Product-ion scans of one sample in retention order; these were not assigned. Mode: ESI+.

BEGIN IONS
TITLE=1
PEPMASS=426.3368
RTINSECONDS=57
59.062 16
71.088 27
85.101 10
88.115 21
89.060 87
102.131 11
114.093 11
119.086 25
133.069 30
133.085 152
149.023 6
171.178 41
177.115 72
205.084 25
215.202 10
215.208 23
283.178 250
289.252 12
313.139 74
337.215 6
344.241 13
352.091 13
353.101 59
384.047 14
390.352 14
408.026 14
409.148 28
409.180 14
409.215 98
409.315 640
426.342 999
END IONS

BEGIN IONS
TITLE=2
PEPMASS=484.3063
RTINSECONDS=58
88.076 13
88.113 361
89.060 5
100.114 10
119.086 6
133.067 6
133.093 22
145.103 6
147.110 7
177.112 5
191.182 6
195.132 6
263.135 6
265.227 8
273.264 5
277.216 14
283.178 8
315.272 5
317.249 10
327.201 34
371.335 14
389.339 16
395.332 12
403.361 113
413.342 82
431.352 133
449.312 6
449.365 140
467.298 6
467.370 129
482.756 8
482.781 5
484.308 999
END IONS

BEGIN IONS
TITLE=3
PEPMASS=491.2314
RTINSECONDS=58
59.062 138
146.984 5
273.180 5
286.242 7
385.346 6
403.344 7
409.176 22
423.159 13
431.208 7
431.270 7
431.347 7
432.207 6
432.228 22
437.340 22
455.311 8
455.352 8
473.347 8
473.363 18
473.384 17
489.673 8
491.232 999
END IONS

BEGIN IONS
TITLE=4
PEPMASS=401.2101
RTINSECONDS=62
59.063 392
88.112 822
89.117 176
102.129 20
105.072 41
119.087 44
120.086 43
121.089 21
131.082 31
132.084 21
133.064 240
134.068 120
159.113 74
160.118 69
187.104 67
187.117 131
188.115 114
233.118 264
233.140 16
234.119 342
249.111 34
296.965 60
319.114 176
334.245 34
338.183 97
340.979 31
341.099 162
341.165 20
348.293 20
365.324 34
366.323 72
383.284 26
383.310 37
384.188 170
384.330 16
401.212 999
END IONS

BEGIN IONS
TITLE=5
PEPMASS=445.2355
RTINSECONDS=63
59.062 196
119.083 31
120.093 6
132.135 7
134.068 6
186.122 6
265.147 17
271.194 6
301.140 17
325.175 16
325.201 14
374.318 7
385.152 12
385.268 7
392.343 17
410.338 14
427.208 14
427.276 12
428.216 47
428.242 26
428.352 16
428.376 5
445.238 999
END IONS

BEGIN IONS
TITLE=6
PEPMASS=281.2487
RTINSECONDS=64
57.072 27
58.076 19
67.057 39
69.070 19
81.070 21
83.084 20
95.084 19
105.069 14
107.084 12
109.102 15
111.085 13
119.089 13
121.028 48
121.096 18
122.031 48
123.034 37
123.114 30
127.084 14
133.063 32
135.082 48
137.096 23
141.125 25
149.023 597
150.026 782
151.028 999
151.109 12
165.168 15
205.075 49
206.085 52
207.092 162
225.100 15
245.231 98
263.192 31
263.233 23
263.244 13
281.247 261
END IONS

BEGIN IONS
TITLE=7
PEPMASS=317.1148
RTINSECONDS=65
67.056 5
71.085 11
82.073 6
83.087 7
98.104 6
109.104 5
123.119 8
134.099 7
137.134 6
141.133 6
142.132 7
147.113 5
148.121 7
156.145 5
163.156 6
166.132 8
190.165 10
193.165 8
196.950 10
214.954 5
222.192 8
222.235 8
236.245 10
246.224 24
254.251 10
254.259 9
256.263 7
256.963 40
263.233 9
264.241 35
281.244 20
282.207 8
282.252 256
299.257 6
300.262 140
317.115 999
END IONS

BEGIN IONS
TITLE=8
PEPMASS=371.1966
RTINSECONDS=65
59.062 872
71.086 10
88.117 9
119.092 13
129.053 18
133.064 18
142.082 9
143.093 16
145.104 29
151.077 19
157.102 54
163.114 12
185.134 44
203.139 19
221.154 25
268.264 59
275.279 19
289.148 17
289.160 20
315.132 17
353.260 49
354.265 22
371.200 999
END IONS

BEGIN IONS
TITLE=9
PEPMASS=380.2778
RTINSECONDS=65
60.083 30
102.127 999
133.085 12
149.023 70
195.121 41
205.087 40
251.040 17
251.054 47
256.948 17
256.961 34
267.177 63
279.152 29
302.024 12
320.150 13
321.231 120
338.977 36
339.244 13
346.004 20
346.025 20
363.215 40
363.300 60
363.352 20
END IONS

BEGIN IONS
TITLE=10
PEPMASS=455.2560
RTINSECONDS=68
59.063 382
119.087 12
143.114 9
337.192 6
391.356 9
395.237 8
397.217 10
419.346 12
437.354 7
453.747 9
455.255 999
END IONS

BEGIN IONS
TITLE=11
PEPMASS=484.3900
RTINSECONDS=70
88.075 10
88.112 161
89.061 42
119.084 16
133.085 71
141.170 12
175.153 10
177.114 48
184.064 10
184.074 19
223.170 10
229.215 10
263.142 9
273.244 24
279.232 34
291.235 9
301.258 21
317.240 26
319.270 21
327.204 103
333.164 17
397.202 10
403.359 162
405.381 11
407.356 17
413.338 63
421.350 12
421.369 42
421.389 13
423.325 19
431.356 156
448.361 11
449.363 176
467.212 11
467.366 528
484.385 999
END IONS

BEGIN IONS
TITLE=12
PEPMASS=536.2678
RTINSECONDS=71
105.070 100
133.067 40
163.148 15
223.166 22
237.136 14
251.207 24
277.214 24
279.115 23
279.128 88
294.236 17
313.066 14
337.025 48
393.089 149
397.162 48
399.164 26
399.187 145
405.300 18
447.375 26
449.148 215
454.151 19
455.389 30
465.374 33
465.389 30
476.246 18
478.206 88
483.350 29
483.378 49
501.389 165
517.904 18
518.344 18
519.147 23
519.236 999
519.386 40
519.411 115
534.540 14
536.274 387
END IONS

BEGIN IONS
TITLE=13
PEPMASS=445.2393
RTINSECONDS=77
59.062 169
273.154 17
363.228 12
391.308 16
392.307 25
410.334 17
427.332 13
428.299 19
428.317 13
428.353 30
445.242 999
END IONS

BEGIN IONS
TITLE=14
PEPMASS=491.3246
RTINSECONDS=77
59.060 9
104.108 18
166.060 13
166.069 5
184.074 113
223.046 9
241.198 5
271.208 22
279.109 22
319.046 22
335.177 8
373.927 7
375.110 60
419.339 7
430.308 5
431.176 228
455.361 8
473.364 37
491.325 999
END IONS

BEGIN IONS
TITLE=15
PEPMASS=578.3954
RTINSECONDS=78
104.108 17
184.073 131
451.164 29
502.333 53
520.343 999
561.277 29
578.396 220
END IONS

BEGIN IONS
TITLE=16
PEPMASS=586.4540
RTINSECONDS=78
89.061 18
133.086 47
177.114 29
221.135 5
265.160 10
300.147 5
309.201 5
415.258 175
445.225 11
499.370 7
504.294 11
525.181 5
526.253 16
527.242 15
533.414 7
551.477 7
551.525 5
569.429 46
569.455 22
584.562 11
586.457 999
END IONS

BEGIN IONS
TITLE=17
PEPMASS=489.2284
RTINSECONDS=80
59.062 226
105.070 9
119.086 32
120.087 14
136.082 6
249.111 6
281.139 15
282.135 12
375.115 5
392.361 17
415.205 14
416.205 31
416.225 31
431.181 23
436.403 8
472.279 86
472.335 14
489.227 999
END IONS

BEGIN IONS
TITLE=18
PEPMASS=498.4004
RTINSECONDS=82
89.061 49
102.131 11
124.998 12
125.007 8
127.006 10
133.086 93
177.110 54
184.073 453
185.076 186
186.078 146
221.147 10
239.148 18
243.229 12
283.177 13
287.261 18
327.206 396
364.218 25
372.969 33
417.360 8
438.202 8
445.376 25
463.394 11
480.324 17
481.377 252
498.402 999
END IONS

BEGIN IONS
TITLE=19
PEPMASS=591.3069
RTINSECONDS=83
59.063 93
133.084 93
134.087 37
165.091 67
166.092 27
177.111 46
177.124 62
178.114 26
247.203 33
248.212 70
291.230 58
292.237 137
329.247 26
336.258 45
393.087 42
447.260 43
448.269 37
475.129 38
530.312 33
530.382 37
531.177 33
531.218 24
556.457 58
573.401 68
573.419 34
574.267 59
574.405 999
589.506 34
589.563 26
END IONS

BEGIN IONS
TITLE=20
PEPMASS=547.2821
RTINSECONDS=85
59.062 101
104.107 48
119.085 39
124.999 32
184.073 999
185.076 241
292.236 31
383.147 30
404.238 41
529.350 209
530.381 225
545.618 24
547.281 995
END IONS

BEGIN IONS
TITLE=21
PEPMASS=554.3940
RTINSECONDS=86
184.073 330
413.271 42
478.329 24
496.340 999
501.392 22
519.405 37
537.315 12
537.412 44
554.393 186
END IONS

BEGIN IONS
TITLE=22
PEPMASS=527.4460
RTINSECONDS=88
59.061 158
97.074 7
104.105 9
113.100 15
163.110 22
184.071 29
203.139 8
219.173 68
233.152 13
249.136 33
284.266 9
301.147 24
341.192 8
355.270 10
386.281 38
425.146 11
425.171 14
426.136 9
426.145 20
426.171 25
431.204 9
467.197 30
468.175 9
468.262 24
468.298 9
469.151 9
483.166 9
484.242 15
486.294 15
491.298 10
491.371 15
509.311 9
510.323 16
510.393 36
510.407 16
527.442 999
END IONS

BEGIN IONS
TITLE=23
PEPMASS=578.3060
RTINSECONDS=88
104.107 28
119.085 18
146.981 20
147.079 16
165.030 12
184.073 97
313.274 15
451.151 33
451.172 28
451.198 12
459.250 89
502.321 29
502.337 27
502.353 11
517.351 11
518.190 11
518.325 461
519.209 13
519.256 24
520.343 999
526.914 13
543.348 10
561.283 201
561.371 13
END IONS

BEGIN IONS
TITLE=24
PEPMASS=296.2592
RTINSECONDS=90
121.028 33
149.023 999
205.085 168
279.160 192
296.258 39
END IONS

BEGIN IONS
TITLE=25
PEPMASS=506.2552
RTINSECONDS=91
105.069 154
119.050 44
129.055 13
185.101 14
229.094 18
249.113 162
263.094 12
293.103 24
363.283 14
364.295 11
365.272 111
365.298 48
369.174 129
383.136 10
383.155 31
471.303 13
487.678 20
489.232 999
496.347 10
506.260 370
END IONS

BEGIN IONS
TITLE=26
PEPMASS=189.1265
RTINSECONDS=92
79.056 48
88.109 28
103.053 41
105.069 230
109.063 25
119.083 32
119.091 13
133.065 916
141.067 21
145.106 14
174.113 31
189.127 999
END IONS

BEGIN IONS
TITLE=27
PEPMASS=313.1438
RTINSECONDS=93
57.071 26
59.063 24
65.040 35
91.055 719
109.102 18
110.058 18
119.087 36
121.026 43
135.119 10
137.130 15
142.129 21
147.118 11
149.022 999
151.106 21
165.132 22
195.107 18
205.087 288
229.165 40
239.062 20
239.079 27
253.191 14
281.253 77
296.235 30
313.142 462
END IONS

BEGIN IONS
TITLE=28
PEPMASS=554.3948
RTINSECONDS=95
104.106 27
184.073 122
478.330 82
496.341 999
554.395 144
END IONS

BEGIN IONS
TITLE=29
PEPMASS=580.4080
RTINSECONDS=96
104.108 17
184.072 308
301.141 175
302.146 194
497.350 17
504.330 17
504.345 34
520.698 23
522.357 999
563.308 16
563.427 20
END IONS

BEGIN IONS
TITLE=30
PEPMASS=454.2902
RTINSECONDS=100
155.008 10
216.066 11
239.240 6
257.248 8
282.281 49
283.177 7
287.161 10
293.179 25
313.274 622
353.197 9
393.241 60
401.341 8
413.266 35
419.209 7
419.268 7
419.332 9
419.362 11
436.283 216
437.355 17
437.444 15
454.296 999
END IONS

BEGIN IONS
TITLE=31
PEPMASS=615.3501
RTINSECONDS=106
59.063 49
89.060 45
133.085 112
134.088 31
177.112 61
178.115 24
221.137 19
265.170 15
372.232 15
415.257 271
416.259 350
598.465 62
615.349 999
END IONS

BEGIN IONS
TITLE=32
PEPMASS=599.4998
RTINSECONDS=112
59.063 27
184.072 20
219.182 14
297.246 27
319.196 999
337.199 18
364.188 21
470.224 22
512.359 31
526.293 38
539.354 20
581.479 13
599.505 180
END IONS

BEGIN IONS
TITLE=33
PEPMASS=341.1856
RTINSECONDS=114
57.069 11
59.065 20
152.063 61
165.079 13
166.073 29
229.039 52
247.046 12
323.185 22
323.266 13
323.292 33
323.308 13
341.185 999
END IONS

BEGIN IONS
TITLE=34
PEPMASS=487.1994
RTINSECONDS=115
157.061 14
219.055 146
261.100 9
301.145 10
319.209 10
353.130 74
416.366 9
427.196 9
452.385 9
470.395 25
487.204 999
END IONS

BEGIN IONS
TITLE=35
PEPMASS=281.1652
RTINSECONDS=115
65.040 10
93.034 18
121.026 34
121.037 12
122.032 31
123.032 30
149.022 520
150.026 796
151.028 999
205.087 49
206.087 90
207.093 149
263.233 20
281.165 250
END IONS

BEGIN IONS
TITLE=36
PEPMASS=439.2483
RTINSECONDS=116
107.084 19
119.083 16
133.066 26
133.098 11
135.079 36
149.097 11
159.116 23
161.134 25
171.115 19
177.120 13
199.104 12
207.101 31
239.144 16
240.150 10
249.147 10
263.128 38
305.176 23
319.196 999
320.191 18
337.213 26
379.145 18
379.223 224
379.267 13
403.355 22
421.274 25
422.361 17
439.249 559
END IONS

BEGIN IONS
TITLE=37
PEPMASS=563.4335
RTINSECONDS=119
59.061 7
171.120 6
283.181 6
283.195 17
285.162 20
313.121 25
339.254 170
447.198 43
490.213 9
503.255 126
504.281 8
546.299 10
546.326 6
563.430 999
END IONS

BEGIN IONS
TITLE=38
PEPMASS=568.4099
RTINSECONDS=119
104.107 22
184.073 115
492.347 70
510.358 999
568.411 153
END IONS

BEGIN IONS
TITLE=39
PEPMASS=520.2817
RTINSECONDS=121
83.051 15
171.119 26
175.019 12
184.072 29
227.045 29
257.047 11
283.107 31
313.121 195
369.173 17
369.196 27
391.136 18
433.158 13
447.194 371
460.268 13
461.252 11
461.274 13
502.324 27
502.408 14
503.257 999
520.281 117
END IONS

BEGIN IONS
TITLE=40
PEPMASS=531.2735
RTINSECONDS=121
91.055 7
111.045 6
117.069 6
119.086 429
133.065 86
135.082 7
187.113 6
199.113 7
217.122 6
235.149 23
237.163 11
243.102 16
253.162 6
261.112 11
263.128 45
279.128 9
307.117 41
397.201 83
411.182 68
472.289 6
529.574 7
529.715 6
531.278 999
END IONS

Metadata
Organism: Homo sapiens
Sample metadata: method: reversed-phase LC-MS QTOF positive mode; clinical group: Pre-diabetic; material: plasma; neuropathy: Neuropathy
Dataset: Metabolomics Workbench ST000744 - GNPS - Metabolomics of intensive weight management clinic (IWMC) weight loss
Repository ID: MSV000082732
